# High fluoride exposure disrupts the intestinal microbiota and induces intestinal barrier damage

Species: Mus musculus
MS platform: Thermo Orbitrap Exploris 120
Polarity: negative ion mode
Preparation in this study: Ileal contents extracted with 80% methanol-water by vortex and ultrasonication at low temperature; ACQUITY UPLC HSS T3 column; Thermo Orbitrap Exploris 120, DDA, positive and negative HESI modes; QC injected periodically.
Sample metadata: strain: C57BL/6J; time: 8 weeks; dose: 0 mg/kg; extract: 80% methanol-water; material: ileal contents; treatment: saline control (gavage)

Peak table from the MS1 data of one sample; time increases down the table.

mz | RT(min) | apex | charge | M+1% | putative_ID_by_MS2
335.0486 | 0.70 | 5.3e7 | 1 | 10 |
133.0140 | 0.70 | 3.8e7 | 1 | 4 | Malic acid, C4H6O5 [M-H]-
292.0351 | 0.70 | 1.8e7 | - | - |
290.0876 | 0.70 | 1.2e7 | 1 | 11 | C11H16NO8-
203.0669 | 0.70 | 1.0e7 | 1 | 8 |
279.0035 | 0.70 | 5.1e6 | - | - |
301.0421 | 0.70 | 5.1e6 | 1 | 10 |
458.1156 | 0.70 | 4.5e6 | 1 | 24 |
293.0192 | 0.70 | 4.2e6 | - | - |
264.9879 | 0.70 | 3.9e6 | - | - |
266.0879 | 0.70 | 3.9e6 | - | - |
111.0198 | 0.70 | 5.9e6 | - | - |
302.0654 | 0.70 | 4.1e6 | 1 | 12 |
181.9656 | 0.72 | 4.5e6 | - | - |
111.0197 | 0.74 | 5.2e6 | - | - |
263.0435 | 0.75 | 9.4e6 | 1 | 11 |
146.0456 | 0.77 | 8.4e6 | - | - | C5H8NO4-
110.9755 | 0.77 | 7.8e6 | - | - |
133.0140 | 0.77 | 6.8e6 | - | - | Malic acid, C4H6O5 [M-H]-
124.0071 | 0.78 | 2.4e7 | - | - |
89.0242 | 0.79 | 1.2e7 | - | - |
87.0086 | 0.79 | 3.9e6 | - | - | C3H3O3-
89.0243 | 0.82 | 1.1e7 | 1 | 4 |
133.0140 | 0.84 | 6.3e6 | - | - | Malic acid, C4H6O5 [M-H]-
87.0086 | 0.87 | 4.4e6 | - | - | C3H3O3-
290.0875 | 0.90 | 1.2e7 | 1 | 12 | C11H16NO8-
254.9811 | 0.92 | 2.5e7 | 1 | 7 | C6H7O9S-
241.9793 | 0.94 | 3.0e7 | 1 | 4 | C5H8NO6S2-
243.0617 | 0.94 | 4.2e6 | 1 | 11 | C9H11N2O6-
292.0351 | 0.95 | 4.7e6 | 1 | 6 | C7H10N5O6S-
145.0139 | 0.95 | 4.2e6 | 1 | 7 | C5H5O5-
335.0485 | 0.95 | 1.6e8 | 1 | 10 |
167.0206 | 0.95 | 1.2e8 | 1 | 6 | C5H3N4O3-
128.0350 | 0.95 | 2.8e7 | 1 | 6 |
111.0198 | 0.95 | 1.6e7 | 1 | 3 |
264.9879 | 0.95 | 1.3e7 | 1 | 5 |
209.0121 | 0.95 | 1.3e7 | 1 | 6 | C6H9O6S-
302.0987 | 0.95 | 9.6e6 | 1 | 12 |
197.9896 | 0.95 | 7.3e6 | - | - | C4H8NO4S2-
174.0404 | 0.95 | 6.4e6 | 1 | 7 |
